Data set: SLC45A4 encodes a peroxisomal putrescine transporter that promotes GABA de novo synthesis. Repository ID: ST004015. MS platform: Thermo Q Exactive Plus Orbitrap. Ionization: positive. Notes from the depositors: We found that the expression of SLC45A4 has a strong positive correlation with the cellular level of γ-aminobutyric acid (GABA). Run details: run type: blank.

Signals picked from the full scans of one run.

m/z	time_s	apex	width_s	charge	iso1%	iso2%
107.071	267	2.9e4	24	-	-	-
82.053	267	3.0e4	86	-	-	-
254.159	267	2.3e4	6	-	-	-
180.102	268	2.5e4	13	-	-	-
201.002	268	3.2e4	3	-	-	-
238.180	268	2.6e4	13	-	-	-
168.138	268	2.2e4	6	-	-	-
135.080	268	2.2e4	9	-	-	-
227.175	268	2.1e4	8	-	-	-
210.133	268	3.1e4	18	-	-	-
278.955	268	2.6e4	3	-	-	-
318.191	268	2.4e4	2	-	-	-
237.978	268	2.4e4	7	-	-	-
131.082	268	2.2e4	3	-	-	-
312.362	268	2.1e4	5	-	-	-
266.006	269	2.9e4	88	-	-	-
218.138	269	2.2e4	5	-	-	-
356.990	269	2.2e4	6	-	-	-
162.969	269	2.6e4	18	-	-	-
198.112	269	2.1e4	6	-	-	-
95.086	270	2.6e4	2	-	-	-
200.164	270	2.3e4	20	-	-	-
384.325	270	2.2e4	3	-	-	-
166.107	270	2.1e4	5	-	-	-
168.138	271	2.5e4	14	-	-	-
103.087	271	2.4e4	14	-	-	-
237.944	271	2.2e4	7	-	-	-
227.164	271	2.1e4	6	-	-	-
102.034	271	3.2e4	35	-	-	-
372.319	271	2.5e4	10	-	-	-
164.115	271	2.4e4	3	-	-	-
230.175	271	2.4e4	3	-	-	-
150.063	271	2.1e4	2	-	-	-
181.169	271	2.1e4	5	-	-	-
423.944	272	2.5e4	25	-	-	-
105.043	272	2.3e4	5	-	-	-
144.175	272	2.4e4	19	-	-	-
128.071	272	2.4e4	17	-	-	-
75.100	272	2.1e4	4	-	-	-
337.983	272	2.8e4	43	-	-	-
184.096	272	2.6e4	3	-	-	-
107.071	272	2.3e4	6	-	-	-
186.024	272	2.1e4	9	-	-	-
569.936	273	2.5e4	8	-	-	-
572.934	273	2.5e4	7	-	-	-
173.128	273	2.3e4	2	-	-	-
414.953	273	2.1e4	4	-	-	-
151.123	273	2.1e4	4	-	-	-
129.139	274	3.0e4	60	-	-	-
560.191	274	2.6e4	6	-	-	-
340.021	274	2.4e4	6	-	-	-
112.087	274	2.3e4	9	-	-	-
324.237	274	2.4e4	24	-	-	-
125.107	274	2.4e4	34	-	-	-
344.983	274	2.4e4	6	-	-	-
167.118	274	2.4e4	8	-	-	-
388.253	274	2.2e4	5	-	-	-
312.362	274	2.1e4	6	-	-	-
182.138	274	2.8e4	32	-	-	-
257.099	274	2.7e4	15	-	-	-
149.013	274	2.6e4	8	-	-	-
141.983	274	2.1e4	4	-	-	-
204.102	274	2.0e4	3	-	-	-
245.042	275	2.6e4	34	-	-	-
239.665	275	2.7e4	9	-	-	-
249.169	275	2.4e4	4	-	-	-
103.087	275	2.3e4	6	-	-	-
164.115	275	2.3e4	8	-	-	-
226.047	275	2.2e4	9	-	-	-
358.011	275	2.1e4	3	-	-	-
266.955	275	2.4e4	6	-	-	-
316.320	275	2.3e4	5	-	-	-
301.983	275	2.2e4	4	-	-	-
237.196	276	2.5e4	3	-	-	-
230.175	276	2.3e4	3	-	-	-
226.072	277	2.7e4	7	-	-	-
264.180	277	2.5e4	12	-	-	-
237.944	277	2.4e4	13	-	-	-
240.998	277	2.4e4	23	-	-	-
200.164	277	2.0e4	8	-	-	-
298.986	277	3.0e4	95	-	-	-
256.263	277	2.2e4	9	-	-	-
161.096	277	2.2e4	3	-	-	-
91.055	277	2.2e4	7	-	-	-
207.028	278	2.2e4	18	-	-	-
153.091	278	2.5e4	3	-	-	-
385.942	278	2.4e4	4	-	-	-
105.043	278	2.4e4	8	-	-	-
195.044	278	2.3e4	15	-	-	-
129.018	278	2.3e4	15	-	-	-
289.292	278	2.4e4	3	-	-	-
237.169	278	2.3e4	5	-	-	-
116.986	279	3.3e4	85	-	-	-
447.346	279	2.2e4	5	-	-	-
75.100	279	2.2e4	3	-	-	-
198.148	280	2.5e4	14	-	-	-
173.128	280	2.3e4	6	-	-	-
179.118	280	2.1e4	3	-	-	-
142.976	280	4.6e4	187	-	-	-
384.325	280	2.6e4	8	-	-	-
